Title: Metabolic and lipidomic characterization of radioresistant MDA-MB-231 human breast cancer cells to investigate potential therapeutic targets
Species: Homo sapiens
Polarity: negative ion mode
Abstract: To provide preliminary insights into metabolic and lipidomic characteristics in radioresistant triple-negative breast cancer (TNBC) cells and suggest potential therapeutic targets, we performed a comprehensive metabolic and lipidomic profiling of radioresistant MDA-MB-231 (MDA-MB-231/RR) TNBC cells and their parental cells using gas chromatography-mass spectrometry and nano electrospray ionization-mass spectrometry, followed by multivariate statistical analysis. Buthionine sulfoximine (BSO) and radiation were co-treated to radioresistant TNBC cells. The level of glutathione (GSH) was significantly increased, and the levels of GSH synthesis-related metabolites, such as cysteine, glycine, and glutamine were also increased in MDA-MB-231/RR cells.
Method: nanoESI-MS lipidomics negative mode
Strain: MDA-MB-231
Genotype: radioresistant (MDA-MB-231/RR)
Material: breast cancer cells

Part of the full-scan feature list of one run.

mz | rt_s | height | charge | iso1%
537.2 | 72 | 1.0e4 | - | -
718.6 | 72 | 8.0e3 | - | -
537.0 | 73 | 1.4e4 | - | -
610.2 | 73 | 8.2e3 | - | -
747.5 | 73 | 8.4e3 | - | -
786.0 | 73 | 1.6e4 | - | -
535.0 | 73 | 8.1e3 | - | -
565.1 | 73 | 1.4e4 | - | -
566.2 | 73 | 1.0e4 | - | -
760.5 | 73 | 1.0e4 | - | -
610.9 | 73 | 7.6e3 | - | -
785.7 | 73 | 1.5e4 | - | -
789.3 | 73 | 7.6e3 | - | -
586.2 | 74 | 9.7e3 | - | -
564.2 | 74 | 1.3e4 | - | -
787.9 | 74 | 1.1e4 | - | -
585.6 | 74 | 1.0e4 | - | -
586.7 | 74 | 8.3e3 | - | -
578.1 | 74 | 7.7e3 | - | -
585.0 | 74 | 1.5e4 | - | -
718.6 | 74 | 8.9e3 | 1 | 57
807.4 | 74 | 8.2e3 | - | -
594.3 | 75 | 1.2e4 | - | -
587.3 | 75 | 7.7e3 | - | -
585.1 | 75 | 1.4e4 | 1 | 54
760.2 | 75 | 9.6e3 | 1 | 61
607.1 | 75 | 8.0e3 | - | -
565.3 | 75 | 1.0e4 | - | -
584.4 | 75 | 1.3e4 | - | -
596.2 | 75 | 7.7e3 | - | -
585.4 | 75 | 1.0e4 | - | -
565.6 | 75 | 8.0e3 | - | -
537.0 | 76 | 1.2e4 | - | -
562.3 | 76 | 1.3e4 | - | -
885.6 | 76 | 1.0e4 | - | -
586.7 | 76 | 8.8e3 | - | -
583.1 | 76 | 7.7e3 | - | -
584.7 | 76 | 1.4e4 | - | -
537.3 | 76 | 1.1e4 | - | -
610.2 | 76 | 8.5e3 | - | -
535.1 | 76 | 8.4e3 | - | -
585.1 | 76 | 1.4e4 | - | -
563.2 | 76 | 1.4e4 | - | -
611.8 | 76 | 7.6e3 | - | -
562.2 | 77 | 8.8e3 | - | -
584.7 | 78 | 1.4e4 | 1 | 54
807.4 | 78 | 8.7e3 | - | -
596.1 | 78 | 8.5e3 | - | -
535.1 | 78 | 7.6e3 | - | -
594.2 | 78 | 1.4e4 | - | -
885.6 | 78 | 1.1e4 | - | -
616.0 | 78 | 9.7e3 | - | -
564.0 | 78 | 1.3e4 | - | -
789.3 | 78 | 7.9e3 | 1 | 78
563.0 | 78 | 1.6e4 | - | -
608.8 | 78 | 8.6e3 | - | -
565.2 | 79 | 1.4e4 | - | -
536.6 | 79 | 9.0e3 | - | -
616.2 | 79 | 7.8e3 | - | -
786.3 | 79 | 1.4e4 | - | -
566.1 | 79 | 8.7e3 | - | -
718.6 | 79 | 8.4e3 | - | -
537.3 | 79 | 1.1e4 | - | -
885.6 | 80 | 1.0e4 | - | -
610.5 | 80 | 9.2e3 | - | -
788.3 | 80 | 1.3e4 | - | -
807.7 | 80 | 8.1e3 | - | -
785.8 | 80 | 1.5e4 | - | -
615.9 | 80 | 9.0e3 | - | -
760.6 | 80 | 8.7e3 | - | -
561.5 | 80 | 8.6e3 | - | -
536.9 | 80 | 1.1e4 | - | -
562.1 | 80 | 1.2e4 | - | -
565.5 | 81 | 9.4e3 | - | -
611.9 | 81 | 7.8e3 | - | -
785.4 | 81 | 1.0e4 | - | -
885.6 | 81 | 1.2e4 | 1 | 65
808.1 | 81 | 8.7e3 | - | -
584.5 | 81 | 1.4e4 | - | -
760.3 | 81 | 1.1e4 | - | -
586.9 | 81 | 9.1e3 | - | -
562.4 | 82 | 1.0e4 | - | -
564.3 | 82 | 1.3e4 | - | -
586.9 | 82 | 9.2e3 | - | -
584.9 | 82 | 1.5e4 | 1 | 60
562.8 | 82 | 1.5e4 | - | -
535.0 | 82 | 8.0e3 | - | -
616.1 | 82 | 1.0e4 | - | -
787.0 | 82 | 1.3e4 | - | -
577.9 | 82 | 8.3e3 | - | -
563.9 | 82 | 1.4e4 | - | -
578.1 | 82 | 7.6e3 | - | -
585.8 | 83 | 9.0e3 | - | -
787.3 | 83 | 9.5e3 | - | -
759.8 | 83 | 8.1e3 | - | -
596.2 | 83 | 7.9e3 | - | -
561.0 | 83 | 7.8e3 | - | -
807.3 | 83 | 8.2e3 | - | -
785.4 | 84 | 9.7e3 | - | -
535.2 | 84 | 7.7e3 | - | -
786.2 | 84 | 1.5e4 | - | -
563.3 | 84 | 1.4e4 | - | -
885.6 | 84 | 1.2e4 | - | -
808.4 | 84 | 7.7e3 | - | -
565.3 | 84 | 1.0e4 | - | -
566.0 | 84 | 8.9e3 | - | -
608.9 | 84 | 8.2e3 | - | -
807.9 | 85 | 8.0e3 | - | -
587.2 | 85 | 9.8e3 | - | -
788.0 | 85 | 1.1e4 | - | -
585.4 | 85 | 1.2e4 | - | -
563.6 | 85 | 9.5e3 | - | -
608.2 | 85 | 7.9e3 | - | -
584.5 | 85 | 1.6e4 | - | -
537.1 | 85 | 1.2e4 | - | -
560.9 | 85 | 7.7e3 | - | -
885.6 | 85 | 1.2e4 | - | -
747.6 | 85 | 8.9e3 | - | -
785.8 | 86 | 1.7e4 | - | -
537.0 | 86 | 1.3e4 | - | -
585.0 | 86 | 1.6e4 | - | -
788.3 | 86 | 1.5e4 | 1 | 50
565.1 | 86 | 1.3e4 | - | -
593.8 | 86 | 9.2e3 | - | -
718.6 | 86 | 8.0e3 | - | -
592.0 | 86 | 8.0e3 | - | -
785.5 | 86 | 8.0e3 | - | -
808.7 | 86 | 7.7e3 | - | -
562.6 | 86 | 1.0e4 | - | -
535.1 | 86 | 8.2e3 | - | -
564.2 | 87 | 1.3e4 | - | -
787.4 | 87 | 1.0e4 | - | -
788.2 | 87 | 1.3e4 | - | -
563.3 | 87 | 1.5e4 | - | -
535.0 | 87 | 8.2e3 | - | -
616.0 | 87 | 8.6e3 | - | -
562.7 | 87 | 1.2e4 | - | -
789.0 | 87 | 8.7e3 | - | -
585.3 | 87 | 1.5e4 | - | -
807.6 | 87 | 9.5e3 | - | -
748.7 | 88 | 7.6e3 | 1 | 53
562.0 | 88 | 9.0e3 | - | -
718.6 | 88 | 8.4e3 | - | -
611.0 | 88 | 8.1e3 | - | -
807.6 | 88 | 8.9e3 | - | -
885.6 | 89 | 1.3e4 | - | -
610.3 | 89 | 8.1e3 | - | -
596.2 | 89 | 9.6e3 | - | -
585.8 | 89 | 9.1e3 | - | -
786.0 | 89 | 1.2e4 | - | -
586.8 | 89 | 9.2e3 | - | -
747.6 | 89 | 8.3e3 | - | -
885.7 | 90 | 1.0e4 | - | -
565.3 | 90 | 1.0e4 | - | -
786.8 | 90 | 9.7e3 | - | -
585.1 | 90 | 1.5e4 | - | -
808.0 | 90 | 8.4e3 | - | -
537.3 | 90 | 1.1e4 | - | -
536.5 | 90 | 9.9e3 | - | -
609.1 | 90 | 8.0e3 | - | -
786.3 | 90 | 1.5e4 | - | -
747.6 | 90 | 1.1e4 | - | -
615.9 | 91 | 8.7e3 | - | -
558.7 | 91 | 7.9e3 | - | -
785.9 | 91 | 1.5e4 | - | -
587.2 | 91 | 8.8e3 | - | -
563.9 | 91 | 1.2e4 | - | -
787.5 | 91 | 1.1e4 | - | -
616.1 | 91 | 8.1e3 | 1 | 39
584.8 | 91 | 1.6e4 | - | -
610.2 | 91 | 8.3e3 | - | -
561.5 | 91 | 7.8e3 | - | -
537.1 | 92 | 1.2e4 | - | -
785.6 | 92 | 1.1e4 | - | -
561.9 | 92 | 8.2e3 | - | -
788.3 | 92 | 1.5e4 | - | -
586.1 | 92 | 9.2e3 | - | -
760.2 | 93 | 1.1e4 | - | -
536.5 | 93 | 9.2e3 | - | -
718.6 | 93 | 8.3e3 | - | -
582.7 | 93 | 8.2e3 | - | -
785.2 | 93 | 8.7e3 | - | -
583.9 | 93 | 7.8e3 | - | -
885.6 | 93 | 9.8e3 | - | -
585.0 | 93 | 1.5e4 | - | -
535.1 | 93 | 8.5e3 | - | -
786.1 | 93 | 1.5e4 | - | -
568.1 | 93 | 8.0e3 | - | -
596.3 | 93 | 9.0e3 | - | -
786.7 | 93 | 1.1e4 | - | -
564.5 | 94 | 1.1e4 | - | -
536.9 | 94 | 1.0e4 | - | -
608.5 | 94 | 8.8e3 | - | -
566.1 | 94 | 9.3e3 | - | -
759.9 | 94 | 7.7e3 | - | -
615.9 | 94 | 8.8e3 | - | -
718.5 | 94 | 7.8e3 | - | -
563.3 | 94 | 1.6e4 | - | -
535.3 | 94 | 8.2e3 | - | -
562.1 | 95 | 9.1e3 | - | -
